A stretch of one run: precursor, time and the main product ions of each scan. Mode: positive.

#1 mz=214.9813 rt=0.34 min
Intense [40-100%]: [154.9778, 172.9884]
Moderate [10-40%]: [101.0032, 214.9811]
Faint [0-10%]: [136.9670, 137.0459, 139.9544, 157.9650, 179.0343, 196.0043]

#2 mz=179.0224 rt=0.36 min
Intense [40-100%]: [137.0118, 165.0068]
Moderate [10-40%]: [101.0033, 134.9562, 150.9512, 152.9667, 155.0223]
Faint [0-10%]: [79.0214, 168.9614, 173.9891]

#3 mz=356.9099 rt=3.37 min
Intense [40-100%]: [90.9767, 220.9346]
Moderate [10-40%]: [288.9221]
Faint [0-10%]: [158.9641]

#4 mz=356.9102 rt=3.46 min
Intense [40-100%]: [90.9767, 220.9346]
Moderate [10-40%]: [288.9216]
Faint [0-10%]: [158.9641]

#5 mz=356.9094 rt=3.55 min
Intense [40-100%]: [90.9767, 220.9346]
Moderate [10-40%]: [288.9223]
Faint [0-10%]: [158.9643]

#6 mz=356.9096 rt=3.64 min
Intense [40-100%]: [90.9767, 220.9346]
Moderate [10-40%]: [288.9218]
Faint [0-10%]: [158.9639]

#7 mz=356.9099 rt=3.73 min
Intense [40-100%]: [90.9767, 220.9347]
Moderate [10-40%]: [288.9215]
Faint [0-10%]: [158.9642]

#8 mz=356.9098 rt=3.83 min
Intense [40-100%]: [90.9767, 220.9346]
Moderate [10-40%]: [288.9221]
Faint [0-10%]: [158.9636, 288.9536]

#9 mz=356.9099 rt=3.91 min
Intense [40-100%]: [90.9766, 220.9345]
Moderate [10-40%]: [288.9219]
Faint [0-10%]: [158.9641]

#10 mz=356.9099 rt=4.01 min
Intense [40-100%]: [90.9767, 220.9347]
Moderate [10-40%]: [288.9219]
Faint [0-10%]: [158.9642]

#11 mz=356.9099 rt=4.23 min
Intense [40-100%]: [90.9767, 220.9348]
Moderate [10-40%]: [288.9221]
Faint [0-10%]: [86.1140, 158.9641]

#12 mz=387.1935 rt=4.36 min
Intense [40-100%]: [175.0156, 331.1308]
Moderate [10-40%]: [83.0493, 275.0681, 387.1932]
Faint [0-10%]: [101.0598, 227.0470, 231.0785]

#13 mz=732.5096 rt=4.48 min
Intense [40-100%]: [318.3006]
Moderate [10-40%]: [184.0733, 282.2785, 300.2906]
Faint [0-10%]: [86.0966, 264.2689, 270.2789, 493.5807, 528.3449]

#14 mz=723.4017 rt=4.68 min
Intense [40-100%]: [184.0731, 540.3301, 664.3251]
Moderate [10-40%]: [86.0964, 431.3120, 555.3045, 723.3950]
Faint [0-10%]: [103.0397, 121.0274, 271.1857]

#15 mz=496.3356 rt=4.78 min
Intense [40-100%]: [184.0733]
Moderate [10-40%]: [86.0965, 168.0784]
Faint [0-10%]: [124.9998, 185.0769]

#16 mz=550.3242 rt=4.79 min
Intense [40-100%]: [104.1070]
Moderate [10-40%]: [86.0965, 491.2534, 550.3263]
Faint [0-10%]: [184.0735]

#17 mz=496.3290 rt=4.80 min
Intense [40-100%]: [184.0732]
Moderate [10-40%]: [168.0784]
Faint [0-10%]: [86.0965, 104.1069, 124.9997, 478.3714]

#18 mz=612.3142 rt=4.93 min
Intense [40-100%]: [184.0733]
Moderate [10-40%]: [86.0966, 146.9818, 485.2639, 544.3378]
Faint [0-10%]: [104.1071, 124.9998, 339.2901]

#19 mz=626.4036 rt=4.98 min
Intense [40-100%]: [184.0733]
Moderate [10-40%]: [86.0965, 626.4028]
Faint [0-10%]: [104.1071, 124.9999]

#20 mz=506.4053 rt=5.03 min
Intense [40-100%]: [104.1070, 506.4052]
Moderate [10-40%]: [132.1019]
Faint [0-10%]: [86.0965]

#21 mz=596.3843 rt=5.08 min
Intense [40-100%]: [184.0733]
Moderate [10-40%]: [86.0965, 469.3135]
Faint [0-10%]: [104.1072, 124.9999]

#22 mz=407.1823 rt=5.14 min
Intense [40-100%]: [133.0647, 407.1827]
Moderate [10-40%]: [184.0729, 235.1331]
Faint [0-10%]: [312.7714]

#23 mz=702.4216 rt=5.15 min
Intense [40-100%]: [184.0733]
Moderate [10-40%]: [86.0966, 519.3651, 643.3575, 702.4240]
Faint [0-10%]: [104.1070, 124.9996, 146.9817, 168.0784, 501.3571]

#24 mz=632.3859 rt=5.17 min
Intense [40-100%]: [184.0734, 449.3233, 573.3162]
Moderate [10-40%]: [86.0966, 146.9815, 632.3892]
Faint [0-10%]: [85.1012, 89.0598, 133.0859, 449.2594]

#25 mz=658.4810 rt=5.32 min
Intense [40-100%]: [227.2007]
Moderate [10-40%]: [89.0598, 184.0734]
Faint [0-10%]: [86.0964, 103.0388, 133.0858, 146.9817, 177.1120, 475.3397, 599.3328]

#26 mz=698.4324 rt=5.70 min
Intense [40-100%]: [184.0734, 515.3711, 639.3645]
Moderate [10-40%]: [86.0965, 698.4358]
Faint [0-10%]: [104.1072, 124.9999, 146.9817]

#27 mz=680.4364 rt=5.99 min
Intense [40-100%]: [184.0733, 497.3606, 621.3524]
Moderate [10-40%]: [86.0965, 146.9816, 680.4391]
Faint [0-10%]: [98.0966, 104.1076, 125.0003, 185.0770]

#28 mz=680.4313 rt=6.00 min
Intense [40-100%]: [184.0734, 497.3600, 621.3529]
Moderate [10-40%]: [86.0966, 146.9818, 680.4361]
Faint [0-10%]: [124.9999, 185.0770, 497.2875]

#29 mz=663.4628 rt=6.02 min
Intense [40-100%]: [184.0733, 663.4650]
Moderate [10-40%]: [86.0966]
Faint [0-10%]: [104.1071, 124.9997, 146.9821, 185.0763, 465.2509, 480.3735, 604.3646]

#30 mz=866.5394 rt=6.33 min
Intense [40-100%]: [184.0733]
Moderate [10-40%]: [86.0965, 683.4859]
Faint [0-10%]: [104.1068, 124.9998, 146.9817, 185.0767, 673.1152, 807.4771, 866.5338]

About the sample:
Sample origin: Tunicata
MS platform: 6545 Q-TOF LC/MS
Study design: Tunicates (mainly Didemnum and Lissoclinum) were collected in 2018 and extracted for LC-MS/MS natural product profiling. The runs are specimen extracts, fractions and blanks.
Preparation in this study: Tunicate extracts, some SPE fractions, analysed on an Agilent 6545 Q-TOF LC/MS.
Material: tunicate
Method: Agilent 6545 Q-TOF LC/MS
Dataset: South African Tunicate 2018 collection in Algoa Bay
